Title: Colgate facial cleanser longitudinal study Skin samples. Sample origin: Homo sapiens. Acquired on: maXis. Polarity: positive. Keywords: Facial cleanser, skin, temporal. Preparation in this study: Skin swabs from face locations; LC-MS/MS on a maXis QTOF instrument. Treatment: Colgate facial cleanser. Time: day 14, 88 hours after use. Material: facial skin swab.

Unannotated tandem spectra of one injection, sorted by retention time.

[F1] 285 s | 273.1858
273.186;100%
271.277;20%
117.057;14%
97.096;11%
159.121;11%
139.114;10%
240.231;9%
256.126;9%
232.087;8%
271.141;6%
257.002;4%

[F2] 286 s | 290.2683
273.194;100%
272.261;59%
254.251;47%
242.252;26%
273.268;12%
95.086;8%
274.194;7%
226.258;6%
255.257;5%
109.098;4%
245.188;4%

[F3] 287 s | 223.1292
223.129;100%
205.157;25%
151.150;22%
165.014;18%
180.980;6%
99.041;4%

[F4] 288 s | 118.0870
118.086;100%
98.952;20%

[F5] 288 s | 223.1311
223.130;100%
152.084;40%
115.070;27%
135.119;25%
123.121;22%
177.055;11%
181.150;7%

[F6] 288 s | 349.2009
173.131;100%
135.038;94%
107.084;92%
289.085;89%
245.052;86%
258.143;84%
303.189;83%
176.144;81%
347.245;77%
334.237;75%
245.150;73%
295.250;73%
233.191;72%
347.193;72%
325.215;70%
318.090;61%
179.064;58%
332.225;56%
306.243;55%
325.170;50%
191.172;45%
264.151;42%
290.213;41%
210.146;33%
313.138;30%
333.829;20%

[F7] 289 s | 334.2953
137.059;100%
316.287;99%
102.050;65%
85.096;62%
314.267;61%
161.130;57%
125.134;50%
279.239;49%
255.214;44%
317.270;43%
280.260;41%
254.252;40%
205.081;37%
249.041;34%
167.068;30%
315.268;30%
219.061;30%
293.167;23%
236.230;22%
228.029;16%

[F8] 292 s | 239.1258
239.128;100%
187.151;20%
185.007;19%
105.033;17%
159.114;17%
125.062;7%

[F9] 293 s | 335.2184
335.216;100%
317.314;7%
333.280;6%
131.049;6%
161.090;5%
316.277;5%
111.089;4%
231.086;4%
333.187;4%
287.217;4%
298.268;4%
315.300;3%
293.215;3%
319.159;3%
255.123;3%
207.085;3%
245.135;3%
333.139;3%
333.675;2%
311.167;2%
281.060;2%
183.134;1%

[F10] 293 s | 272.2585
117.052;100%
191.179;53%
165.166;39%
212.232;38%
137.095;35%
254.214;34%
235.158;33%
212.200;32%
230.114;26%
230.206;23%

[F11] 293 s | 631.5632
316.286;100%
317.291;43%
280.264;40%
250.258;14%
251.246;13%
323.155;13%
261.115;12%
573.352;10%
281.268;10%
339.235;10%
335.220;10%
298.280;10%
456.204;10%
223.099;9%
541.278;9%
347.186;9%
629.326;9%
213.210;9%
383.280;9%
227.133;9%
260.254;9%
291.146;9%
133.078;9%
541.329;8%
263.241;8%
338.276;8%
385.180;8%
262.262;8%
417.245;8%
133.097;8%
278.252;8%
337.200;8%
446.181;8%
611.392;7%
336.227;7%
161.093;6%

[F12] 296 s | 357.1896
254.247;100%
357.187;85%
109.096;32%
219.215;31%
97.099;22%
102.052;22%
264.165;22%
290.215;21%
127.071;20%
182.122;20%
219.172;19%
109.065;19%
104.065;19%
239.129;19%
304.140;16%
197.188;16%
288.177;16%
355.232;16%
235.180;15%
341.199;15%
297.248;15%
341.243;14%
355.193;14%
255.265;14%
277.179;13%
355.284;13%
342.243;13%
299.063;11%
338.167;11%
340.285;11%
255.241;10%
281.097;8%
263.122;7%
326.145;6%
342.311;5%

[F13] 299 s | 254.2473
237.215;100%
219.207;83%
224.241;53%
88.077;43%
151.106;43%
110.095;42%
97.966;36%
138.132;36%
227.201;34%
177.170;27%
191.010;23%
139.104;20%
237.188;18%
109.097;18%
209.122;14%

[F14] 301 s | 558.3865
171.135;100%
541.346;36%
172.151;15%
133.094;11%
133.077;11%
425.373;8%
542.360;8%
210.118;8%
197.018;8%
462.333;7%
259.191;7%
279.193;7%
277.137;6%
193.121;6%
347.241;6%
275.166;6%
233.176;6%
279.151;6%
297.124;6%
284.170;6%
542.306;5%
85.025;5%
201.114;5%
443.263;5%
217.958;5%
223.087;5%
280.128;5%
205.103;5%
323.079;5%
429.254;5%
436.310;5%
538.202;5%
307.180;5%
539.322;5%
286.136;5%
503.338;5%

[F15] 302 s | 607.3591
605.380;100%
571.277;74%
189.039;72%
304.268;71%
382.705;70%
379.176;65%
493.243;65%
590.322;65%
385.195;63%
259.106;60%
127.070;59%
463.228;58%
605.291;58%
343.178;56%
448.225;55%
551.199;55%
371.201;53%
301.101;51%
437.260;51%
439.273;50%
361.070;48%
377.086;48%
124.059;47%
393.169;47%
489.308;46%
545.356;46%
249.136;45%
528.452;45%
604.285;45%
263.102;44%
507.298;44%
605.426;44%
164.131;43%
378.245;43%
571.226;43%
195.099;42%

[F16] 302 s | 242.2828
109.104;100%
95.080;76%
167.149;71%
125.095;68%
185.152;54%
153.158;52%
103.074;49%
198.979;41%
205.190;40%

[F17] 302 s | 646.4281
171.142;100%
172.147;20%
316.315;9%
133.079;8%
629.413;8%
215.143;7%
304.291;6%
239.163;6%
335.223;5%
541.323;5%
629.357;5%
353.259;5%
238.230;5%
303.189;5%
260.203;4%
630.454;4%
362.805;4%
458.261;4%
282.130;4%
437.109;4%
355.147;4%
357.206;4%
305.087;4%
316.291;4%
279.145;4%
358.239;4%
623.012;4%
127.123;4%
183.106;4%
141.123;4%
215.175;4%
268.256;4%
293.138;3%
381.203;3%
427.254;3%
511.226;3%

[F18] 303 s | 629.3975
171.141;100%
172.130;15%
133.088;13%
89.059;9%
327.206;7%
304.276;6%
324.235;5%
627.249;5%
429.195;5%
279.171;5%
303.240;4%
206.135;4%
221.138;4%
267.173;4%
316.163;4%
131.087;4%
627.462;4%
246.261;4%
149.096;4%
347.254;4%
213.145;4%
221.120;4%
177.118;4%
277.242;4%
444.216;4%
475.270;4%
189.107;3%
271.086;3%
494.323;3%
567.291;3%
223.039;3%
286.278;3%
295.112;3%
342.227;3%
523.309;3%
253.075;3%

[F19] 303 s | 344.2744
97.102;100%
235.209;87%
171.143;86%
308.251;83%
319.169;83%
187.131;79%
85.030;78%
137.063;73%
312.251;70%
179.105;69%
277.224;68%
290.049;64%
217.176;62%
327.221;58%
162.113;55%
285.183;55%
237.735;52%
178.016;49%
240.223;49%
183.170;44%
227.205;44%
266.140;31%

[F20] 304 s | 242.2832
124.094;100%
97.054;96%
155.138;79%
101.066;68%
117.100;66%
198.180;64%
163.154;61%
183.102;61%
205.185;56%
182.150;49%
187.137;36%

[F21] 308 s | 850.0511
807.988;100%
808.075;38%
809.055;31%
317.298;29%
676.029;25%
299.911;25%
411.949;24%
207.007;23%
342.322;22%
547.306;20%
451.279;19%
543.924;19%
228.929;18%
573.104;18%
354.216;17%
620.464;17%
225.127;17%
458.366;16%
269.935;16%
289.198;16%
350.188;16%
403.164;16%
563.967;16%
644.192;15%
847.361;15%
357.944;15%
483.063;15%
253.166;15%
363.236;14%
501.304;14%
440.221;14%
210.068;14%
264.139;14%
808.973;14%
256.283;13%
389.969;13%

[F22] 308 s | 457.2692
457.270;100%
389.200;11%
173.100;9%
339.215;8%
401.208;7%
302.161;7%
151.119;7%
240.143;6%
263.038;6%
315.055;6%
175.112;6%
455.267;6%
183.093;5%
109.102;5%
237.068;5%
367.163;5%
387.209;5%
97.099;5%
225.016;5%
91.055;5%
139.051;5%
187.115;5%
369.216;5%
235.203;5%
145.053;5%
171.141;5%
228.909;4%
239.091;4%
330.185;4%
412.301;4%
412.269;4%
409.212;4%
247.140;4%
282.272;3%
334.083;3%
439.252;3%

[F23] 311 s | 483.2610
483.258;100%
267.120;11%
481.304;11%
211.094;10%
302.285;6%
203.115;6%
123.082;6%
265.139;5%
202.053;5%
212.175;5%
440.358;5%
157.085;5%
256.176;5%
231.131;5%
445.323;5%
160.042;5%
285.122;4%
198.071;4%
287.155;4%
427.301;4%
295.146;4%
251.130;4%
283.178;4%
339.277;4%
240.121;4%
245.141;4%
336.263;4%
189.136;4%
194.842;4%
294.232;4%
405.318;4%
445.208;4%
230.056;3%
463.344;3%
431.265;3%
455.264;3%

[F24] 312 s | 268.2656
209.107;100%
193.115;92%
169.114;84%
251.085;84%
172.024;82%
95.079;81%
113.965;71%
187.141;71%
251.247;67%
211.219;65%
155.117;62%
249.147;62%
221.141;57%
120.096;56%
123.123;56%
233.239;56%
137.137;54%
167.194;53%
224.172;53%
228.149;51%
154.183;44%

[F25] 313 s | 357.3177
268.273;100%
357.322;99%
261.172;74%
123.125;71%
173.073;71%
269.201;69%
85.031;66%
269.114;61%
313.190;56%
215.212;54%
339.291;53%
109.102;47%
285.081;45%
197.188;44%
121.061;43%
163.121;43%
355.184;42%
149.133;38%
300.220;37%
299.259;36%
299.184;36%
340.299;36%
299.221;34%
306.150;30%
339.241;23%
321.259;21%

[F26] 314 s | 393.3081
335.299;100%
290.241;59%
268.269;52%
262.222;35%
151.151;31%
107.089;29%
336.291;29%
350.352;28%
391.193;27%
148.063;26%
201.192;26%
341.219;26%
330.046;25%
161.095;24%
214.074;24%
89.058;23%
126.056;23%
269.262;23%
275.195;22%
371.155;22%
317.214;22%
353.192;21%
391.243;21%
177.108;21%
99.118;20%
305.131;20%
110.064;19%
111.979;17%
353.121;17%
391.097;17%
357.240;17%
346.307;16%
303.196;16%
177.150;15%
349.266;15%
374.255;15%

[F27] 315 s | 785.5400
268.253;100%
371.339;55%
371.305;50%
286.279;41%
372.365;34%
372.324;30%
331.146;24%
438.243;23%
373.192;22%
193.117;21%
223.149;21%
139.083;21%
783.561;19%
280.280;19%
407.269;19%
242.121;19%
415.253;19%
418.348;18%
464.295;18%
405.219;17%
213.088;17%
351.260;17%
263.151;16%
435.373;16%
136.053;15%
271.990;15%
368.203;15%
113.093;15%
249.112;14%
269.241;14%
334.235;14%
641.239;14%
292.123;14%
349.125;14%
289.029;14%
635.231;13%

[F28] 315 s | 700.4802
268.261;100%
286.271;92%
287.273;26%
393.284;17%
393.318;15%
700.471;13%
250.256;12%
269.252;8%
269.290;8%
127.073;8%
415.241;8%
300.179;7%
359.187;7%
641.406;7%
437.174;7%
129.101;7%
615.302;7%
575.362;6%
697.448;6%
212.135;6%
242.071;6%
390.237;6%
239.250;6%
149.123;6%
288.279;6%
407.157;6%
698.378;6%
207.062;6%
398.202;5%
133.079;5%
325.212;5%
526.241;5%
183.108;5%
347.151;5%
417.250;5%
649.373;5%

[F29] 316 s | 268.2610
238.269;100%
98.094;35%
107.092;35%
250.265;34%
251.242;34%
239.276;33%
228.191;33%
98.977;32%
163.150;31%
93.088;30%
129.084;30%
93.068;29%
135.111;28%
249.231;24%
215.172;24%
209.185;24%
233.160;24%
236.059;23%
229.204;22%
95.083;19%
165.161;19%
249.078;18%
221.136;10%
229.773;5%

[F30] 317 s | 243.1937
243.191;100%
111.083;45%
206.195;44%
178.165;43%
159.119;40%
178.972;36%
202.223;36%
150.141;31%
225.194;30%
190.155;26%
212.125;20%
183.074;11%
189.163;11%
189.190;11%
212.156;8%

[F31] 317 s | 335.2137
333.272;100%
195.093;99%
261.031;73%
333.183;73%
298.173;70%
189.161;68%
333.215;65%
298.243;64%
239.254;58%
274.235;55%
159.118;52%
289.169;51%
271.214;48%
299.148;40%
273.254;39%
275.188;39%
241.064;38%
203.148;31%

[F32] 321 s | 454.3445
166.066;100%
346.205;73%
161.108;65%
276.170;62%
218.162;57%
245.189;55%
313.269;54%
141.076;53%
307.126;53%
286.274;51%
408.343;51%
192.079;50%
195.118;50%
452.372;50%
149.083;50%
397.266;47%
188.061;46%
300.242;46%
183.059;45%
293.202;45%
340.284;44%
191.136;43%
311.158;43%
201.132;42%
249.140;42%
271.074;42%
351.152;42%
109.088;42%
421.224;41%
451.289;40%
260.213;38%
452.259;38%
248.146;37%
449.161;36%
174.101;35%
452.291;35%

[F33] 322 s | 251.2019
251.203;100%
163.119;40%
137.139;37%
233.203;35%
95.096;27%
121.103;27%
109.103;27%
149.128;26%
215.194;24%
165.140;24%
195.133;23%
95.082;22%
123.125;22%
153.135;22%
233.164;21%
234.200;20%
161.139;19%
197.108;19%
137.090;19%
235.219;18%
97.063;18%
177.128;17%
181.129;15%
149.096;14%
206.196;14%
216.177;10%
83.082;6%
196.148;6%

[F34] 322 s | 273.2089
181.163;100%
255.206;96%
163.152;75%
182.160;43%
93.077;36%
273.207;25%
199.176;21%
103.052;20%
234.150;18%
153.087;17%
99.049;17%
200.184;14%
135.117;13%
237.147;13%
271.248;13%
174.143;13%
195.140;13%
199.097;11%
226.221;8%
164.049;6%
269.288;6%
93.094;5%

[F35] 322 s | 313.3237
268.270;100%
269.276;12%
195.147;5%
213.158;4%
83.090;3%
169.121;3%
105.041;3%
181.128;3%
311.185;3%
109.100;3%
279.226;3%
110.106;3%
121.105;3%
124.119;3%
215.047;3%
95.092;2%
135.119;2%
177.176;2%
97.104;2%
79.054;2%
159.110;2%
201.055;2%
254.025;2%
149.068;2%
123.119;2%
177.127;2%
195.239;2%

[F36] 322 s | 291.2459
181.166;100%
289.309;97%
271.287;79%
137.137;75%
219.156;62%
255.200;58%
257.144;56%
227.269;54%
107.089;47%
133.106;47%
111.121;44%
179.080;42%
272.294;38%
175.150;36%
288.166;36%
121.124;36%
199.151;33%
274.231;32%
275.201;32%
199.169;30%
161.099;29%
107.074;23%
237.069;22%

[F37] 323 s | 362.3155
362.320;100%
104.064;14%
345.330;13%
104.083;13%
344.357;10%
343.234;9%
326.334;9%
308.278;8%
163.147;8%
236.207;7%
228.199;7%
242.186;7%
345.306;6%
360.151;6%
86.072;6%
253.035;6%
360.313;6%
209.143;6%
207.200;6%
178.042;6%
209.181;6%
344.307;6%
296.325;5%
134.064;5%
325.280;5%
342.335;5%
341.121;5%
259.138;5%
164.084;5%
289.095;4%
321.133;4%
308.304;4%
95.087;4%
315.230;4%
270.225;4%
284.178;4%

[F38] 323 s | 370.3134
268.271;100%
268.290;96%
269.253;65%
263.234;46%
213.109;30%
213.149;28%
223.068;26%
84.084;26%
261.049;24%
121.106;23%
215.031;23%
183.153;22%
264.276;22%
237.237;21%
91.047;21%
231.154;21%
351.296;21%
340.308;19%
263.290;18%
353.290;18%
169.077;18%
299.188;17%
368.195;17%
250.247;17%
273.294;17%
209.201;16%
269.294;16%
354.252;16%
368.429;16%
263.091;15%
264.249;15%
305.203;13%
311.202;12%
264.102;11%
312.975;11%
350.234;10%

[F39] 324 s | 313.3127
268.281;100%
149.068;61%
269.287;26%
180.130;18%
149.149;16%
187.027;16%
277.251;15%
205.177;15%
173.132;15%
259.229;14%
191.145;14%
311.097;14%
249.202;13%
279.261;13%
125.046;12%
235.203;11%
269.200;11%
311.259;11%
213.134;10%
258.173;10%
311.184;10%
295.237;10%
269.340;9%
101.090;9%
179.129;9%
247.065;9%
297.274;9%
311.159;8%
311.123;8%
257.107;8%
254.245;7%
181.117;7%
249.140;7%
268.912;6%
268.699;3%
269.919;3%

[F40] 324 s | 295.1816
255.223;100%
191.129;73%
181.173;61%
293.238;51%
161.141;43%
192.179;42%
193.012;39%
237.208;37%
255.259;36%
189.096;34%
277.118;34%
293.191;34%
149.147;31%
221.157;14%
277.186;9%
